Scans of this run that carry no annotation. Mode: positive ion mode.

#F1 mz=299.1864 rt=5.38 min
239.237 100
252.028 69
257.247 66
139.114 63
277.199 59
280.250 54
95.093 49
277.115 49
251.017 48
279.228 48
114.925 46
293.098 46
238.103 44
279.991 42
155.098 41
297.235 38
189.231 13

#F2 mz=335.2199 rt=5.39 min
335.223 100
313.106 44
140.071 29
299.139 24
333.114 22
316.988 20
331.073 19
236.112 16
312.195 14
163.145 13
246.040 9
330.901 8
313.064 8
244.118 6

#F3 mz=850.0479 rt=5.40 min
808.007 100
850.039 27
807.944 23
675.984 16
808.988 16
695.988 10
342.956 9
341.904 9
229.160 8
297.941 8
717.690 7
710.315 7
167.919 7
460.195 7
674.385 7
695.002 7
351.183 7
433.938 7

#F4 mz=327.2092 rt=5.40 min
327.205 100
161.107 20
325.225 19
185.162 18
187.119 18
123.090 14
256.108 14
305.029 11
283.117 10
309.187 10
297.688 9
263.191 9
244.124 8
215.115 8
268.171 8
303.128 7
305.992 5
311.770 3

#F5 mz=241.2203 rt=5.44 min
139.113 100
241.220 82
143.104 78
206.199 69
113.069 67
223.883 18

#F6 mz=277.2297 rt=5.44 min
277.231 100
205.102 20
165.041 18
155.146 18
184.994 13
259.083 12

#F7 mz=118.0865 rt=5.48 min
118.086 100
118.446 3

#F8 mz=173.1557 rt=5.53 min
173.156 100
149.937 18

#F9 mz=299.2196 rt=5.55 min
299.223 100
258.066 16
229.043 14
280.972 14
157.138 13
297.246 13
280.233 12
239.237 12
279.171 12
81.073 11
240.240 11
254.190 11
220.162 11
279.227 11
150.037 10
240.132 8
281.242 5

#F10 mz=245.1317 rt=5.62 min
245.132 100
120.066 19
227.096 14
101.057 13
124.091 12
217.158 12
190.961 12
217.122 11
201.090 8
199.070 7
213.053 5

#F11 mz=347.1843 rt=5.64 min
347.189 100
329.279 11
216.108 10
291.121 10
229.165 8
312.190 8
251.133 7
237.227 6
225.068 5
231.169 5

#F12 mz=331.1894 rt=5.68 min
331.192 100
223.021 16
121.077 16
301.062 15
190.108 12
292.030 12
306.167 12
240.122 10
215.107 10
313.181 9
207.099 7
233.149 5
123.055 5
270.937 4

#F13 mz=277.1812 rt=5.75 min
221.118 100
222.119 67
165.058 58
193.120 46
216.111 23
164.084 20
203.108 19
261.227 18
223.123 16
220.097 14
194.840 13

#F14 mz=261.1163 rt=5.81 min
159.078 100
150.066 94
207.117 81
157.077 74
188.094 67
196.923 65
185.124 62
220.124 62
243.176 62
199.136 27

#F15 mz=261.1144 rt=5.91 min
259.248 100
134.071 78
203.138 71
154.077 65
256.057 59
98.060 54
211.023 49
242.120 38
245.876 22

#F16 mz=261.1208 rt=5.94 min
232.250 100
136.073 90
107.050 88
219.111 83
259.235 67

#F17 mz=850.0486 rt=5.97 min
808.007 100
850.050 38
523.957 14
543.942 14
245.941 13
807.841 13
640.886 13
309.134 12
675.984 12
704.242 12
413.157 12
236.963 11
288.044 11
319.937 11
431.958 10
517.083 10
432.939 9
233.084 9

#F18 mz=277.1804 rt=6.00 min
221.118 100
161.099 24
175.116 23
165.063 20
176.111 19
175.099 16
248.893 14
179.088 12
125.052 9
117.069 4

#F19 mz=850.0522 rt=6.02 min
808.002 100
850.048 45
808.999 22
432.773 17
809.996 16
596.999 16
676.027 14
360.779 12
361.222 12
314.286 12
627.980 12
454.938 11
523.975 11
437.197 11
524.950 11
161.034 11
805.880 11
234.958 11

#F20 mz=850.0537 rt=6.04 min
808.003 100
850.055 41
809.004 22
238.965 12
175.995 11
210.077 11
675.990 10
483.959 9
245.935 9
299.932 9
471.135 8
354.257 8
592.862 8
652.759 8
339.941 8
232.935 8
422.999 8
227.008 7

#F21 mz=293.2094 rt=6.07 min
293.206 100
276.196 13
157.010 11
270.048 11
84.953 10
197.123 8
250.167 5
175.994 5

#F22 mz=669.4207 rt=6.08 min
669.421 100
311.184 16
230.112 15
301.154 15
435.258 15
303.137 14
229.146 14
415.270 14
213.087 13
331.173 13
264.011 13
244.116 12
308.154 12
437.170 12
242.279 12
637.954 12
663.463 12
419.220 11

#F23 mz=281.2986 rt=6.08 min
110.862 100
84.071 63
97.098 59
178.073 43

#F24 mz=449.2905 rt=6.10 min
449.288 100
354.184 7
429.322 7
175.117 6
447.254 6
230.111 6
228.871 5
185.163 4

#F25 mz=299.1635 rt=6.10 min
93.069 100
110.104 89
279.206 75
280.284 74
257.253 56
280.251 52
185.862 51
281.216 39
221.901 38
242.291 37
234.108 16

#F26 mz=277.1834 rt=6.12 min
277.180 100
217.130 22
180.135 19
235.145 16
235.163 15
191.099 13
270.924 12

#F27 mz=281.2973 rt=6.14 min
281.298 100
263.189 27
136.083 20
165.924 18
264.074 17
222.154 16
164.931 16
258.007 16
259.849 5
149.023 3

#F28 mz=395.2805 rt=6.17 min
395.282 100
255.986 24
267.256 22
197.133 22
347.183 21
119.084 19
239.066 18
295.204 17
393.276 12
196.864 11
393.251 10
357.950 9
392.987 9
267.109 9
389.220 4

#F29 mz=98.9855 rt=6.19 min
98.984 100
98.061 23

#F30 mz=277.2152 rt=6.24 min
95.081 100
274.052 77
235.165 71
172.979 60
134.929 58
96.887 57
80.943 53

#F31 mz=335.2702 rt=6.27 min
335.271 100
317.262 25
256.891 23
203.108 19
279.235 19
333.207 19
236.995 17
295.154 16
318.243 16
219.096 16
242.091 16
295.185 15
296.100 15
244.123 13
277.174 11

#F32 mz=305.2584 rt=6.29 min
305.255 100
142.941 21
303.186 14
285.999 13

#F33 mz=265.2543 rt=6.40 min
265.254 100
247.241 18
111.117 17

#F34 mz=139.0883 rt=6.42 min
139.086 100
109.077 4

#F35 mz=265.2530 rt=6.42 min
109.109 100
95.113 92
247.252 70
206.950 48
249.191 48
211.202 44
110.071 33

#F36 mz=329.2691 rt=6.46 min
329.266 100
293.245 37
319.082 34
97.091 33
107.088 31
292.206 27
183.064 26
327.134 25
311.246 24
304.960 22
310.311 22
95.090 21
275.245 20
327.096 19
253.231 18
270.911 18
139.099 17
275.135 15

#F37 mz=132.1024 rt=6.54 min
132.104 100
86.098 47

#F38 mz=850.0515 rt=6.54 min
808.000 100
850.057 60
808.997 28
676.001 24
173.080 21
451.970 19
811.005 18
675.958 17
227.921 15
244.937 14
482.293 14
807.733 13
273.152 13
299.920 12
451.742 12
366.992 11
675.901 11
328.963 11

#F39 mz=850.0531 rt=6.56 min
808.018 100
850.046 55
807.971 50
563.968 22
236.962 21
243.140 20
809.008 17
613.979 16
181.077 15
308.962 15
234.970 15
239.950 14
246.926 14
402.792 14
678.973 14
339.024 13
248.908 13
234.883 13

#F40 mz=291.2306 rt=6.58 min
291.232 100
183.145 10
203.095 9
145.113 9
266.902 5
245.105 3

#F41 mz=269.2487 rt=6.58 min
233.197 100
121.102 60
192.178 59
91.050 52
197.078 41
212.147 29

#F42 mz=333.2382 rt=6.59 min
331.209 100
240.275 77
201.113 62
272.130 58
287.167 52
238.120 33

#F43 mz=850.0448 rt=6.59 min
808.001 100
850.055 26
348.966 13
340.920 12
563.979 12
298.903 11
808.981 9
236.962 9
523.962 9
296.870 8
389.007 8
543.950 8
807.818 8
566.949 8
584.988 8
249.906 8
319.934 8
167.938 7

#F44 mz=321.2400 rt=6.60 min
321.244 100
247.151 8
319.223 5
274.857 4
261.110 4

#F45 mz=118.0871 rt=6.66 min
118.087 100
76.932 6

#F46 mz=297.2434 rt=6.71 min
297.240 100
239.239 19
234.238 17
270.121 15
197.151 14
103.063 13
279.226 13
165.127 12
239.195 11
257.237 11
273.143 9
256.982 8
257.191 8
261.255 7
284.029 6
135.121 3

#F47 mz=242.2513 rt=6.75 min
242.248 100
99.082 9
93.070 8
197.115 7
226.215 7
142.944 2

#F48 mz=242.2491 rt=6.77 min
242.249 100
97.079 25
110.102 16
97.101 15
143.135 13
183.177 10

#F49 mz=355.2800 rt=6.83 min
355.284 100
211.192 15
291.070 14
331.255 14
319.252 14
256.002 13
164.933 12
298.202 11
329.293 10
332.270 8
332.299 8
339.046 7
331.206 7
331.094 6

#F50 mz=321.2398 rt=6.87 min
321.242 100
201.161 10

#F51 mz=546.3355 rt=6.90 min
487.295 100
488.296 46
375.179 45
263.045 36
431.240 35
376.176 26
319.108 26
489.331 14
489.288 13
432.241 12
388.368 10
489.231 9
450.230 8
264.020 7
485.970 7
509.261 7
499.199 6
432.187 6

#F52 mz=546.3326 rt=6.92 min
487.298 100
375.172 81
263.047 53
319.107 40
431.238 36
488.295 20
376.180 19
375.101 16
320.113 15
487.248 14
432.206 12
431.197 10
281.070 7
377.175 7
432.237 7
279.023 6
264.066 6
256.153 6

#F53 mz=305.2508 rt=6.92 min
303.278 100
182.890 64
259.157 55

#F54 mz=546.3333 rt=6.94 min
375.168 100
487.295 82
263.044 57
431.235 54
319.110 31
488.291 27
376.180 20
509.283 15
298.820 13
438.259 13
376.156 12
337.114 12
165.068 11
313.184 10
509.120 10
432.247 9
164.935 8
487.216 8

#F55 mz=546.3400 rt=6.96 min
487.293 100
375.171 96
263.049 72
431.229 48
488.308 29
263.019 23
163.053 16
489.283 14
375.090 14
365.100 13
376.194 13
527.203 13
140.153 12
245.086 12
299.259 12
164.937 11
262.983 11
258.938 10

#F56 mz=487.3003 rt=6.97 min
431.236 100
375.172 82
487.305 82
263.051 54
319.111 39
432.237 25
133.107 14
264.053 14
337.142 13
171.085 13
320.107 13
95.084 11
263.113 10
433.237 10
432.163 10
434.961 9
484.136 9
319.062 9

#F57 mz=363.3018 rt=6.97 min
363.300 100
345.296 36
321.238 17
346.302 16
125.106 14
317.284 9
188.922 8
289.071 7
298.963 6
318.178 6
213.956 5
341.227 3

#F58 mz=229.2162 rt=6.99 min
229.219 100
103.077 13
211.094 7
125.098 6
209.188 6
181.087 6
101.041 6
211.124 6
96.089 5
89.063 5
121.047 5
117.092 5
159.138 5
164.930 5
205.187 5
97.061 4
200.964 4
85.101 4

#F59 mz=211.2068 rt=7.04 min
83.065 100
194.125 100
184.121 81
86.094 78
154.058 55
183.149 48

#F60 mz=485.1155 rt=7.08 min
485.120 100
431.224 26
283.044 24
425.276 21
301.058 20
319.103 18
327.068 17
298.088 17
137.133 15
281.208 15
167.063 14
367.099 14
376.177 13
451.391 11
223.065 10
451.317 10
467.338 10
375.188 5

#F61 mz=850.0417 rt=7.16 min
808.005 100
809.031 38
850.042 33
807.949 22
320.921 20
583.963 20
339.935 19
342.796 18
675.981 18
188.009 18
207.925 16
485.323 16
693.978 15
359.953 15
675.942 15
307.990 14
523.958 14
319.923 13

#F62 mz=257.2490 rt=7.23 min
257.251 100
89.064 21
135.070 20
188.170 17
239.239 15
191.164 14
197.112 12
166.975 11
197.142 11
191.997 11
233.032 9

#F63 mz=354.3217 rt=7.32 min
331.310 100
354.318 28
99.086 23
219.082 21
222.042 20
303.276 19
124.098 19
131.064 18
324.342 17
276.256 17
349.336 16
162.902 16
331.266 15
342.209 14
288.935 13
302.297 12
280.238 8
101.062 5

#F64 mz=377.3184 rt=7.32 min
377.313 100
359.310 69
175.035 22
301.212 20
298.025 18
359.272 16
338.982 12
359.175 8

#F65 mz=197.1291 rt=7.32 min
169.137 100
91.050 94
170.136 74
154.969 65
152.107 64
123.055 59
141.065 54
180.106 50

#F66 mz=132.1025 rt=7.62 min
132.103 100
86.098 20

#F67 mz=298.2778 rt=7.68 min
257.247 100
275.259 27
239.191 26
125.139 26
239.240 22
263.235 22
282.231 21
121.107 20
195.177 18
211.087 18
225.190 17
186.159 16
247.215 16
258.247 13
247.234 12
276.252 12
163.152 11
240.229 10

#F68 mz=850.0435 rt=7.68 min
807.992 100
808.975 61
850.046 29
270.907 26
675.963 26
312.122 25
256.970 24
299.925 23
399.274 22
175.989 19
315.946 19
543.692 19
206.980 18
411.936 18
257.932 18
248.922 17
809.920 17
320.995 16

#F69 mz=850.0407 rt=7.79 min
808.005 100
808.997 49
807.874 22
810.002 20
218.077 19
359.030 18
368.974 17
272.119 16
518.792 16
636.864 15
411.965 15
431.019 15
651.957 14
635.977 13
618.147 12
359.943 12
330.956 12
298.125 11

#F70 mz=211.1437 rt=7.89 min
211.147 100
98.063 14
183.155 7

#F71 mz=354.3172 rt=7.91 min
354.317 100
331.294 89
113.078 44
313.287 34
107.052 27
313.329 19
333.237 19
275.244 18
314.295 18
352.286 17
96.014 16
349.296 15
332.317 13
142.953 12
332.288 4

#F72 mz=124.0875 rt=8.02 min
124.089 100
82.024 5

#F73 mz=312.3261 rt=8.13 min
111.119 100
206.185 88
310.350 76
310.288 60
270.275 28

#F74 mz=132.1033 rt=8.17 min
132.103 100
86.100 22
121.963 16
115.971 9

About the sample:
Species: Staphylococcus capitis
Instrument: maXis
Material: bacterial culture supernatant extract
Extract: methanol
Setting: healthy human skin isolate
Medium: Tryptic Soy Broth
Study: Staphylococcus healthy skin isolates
Accession: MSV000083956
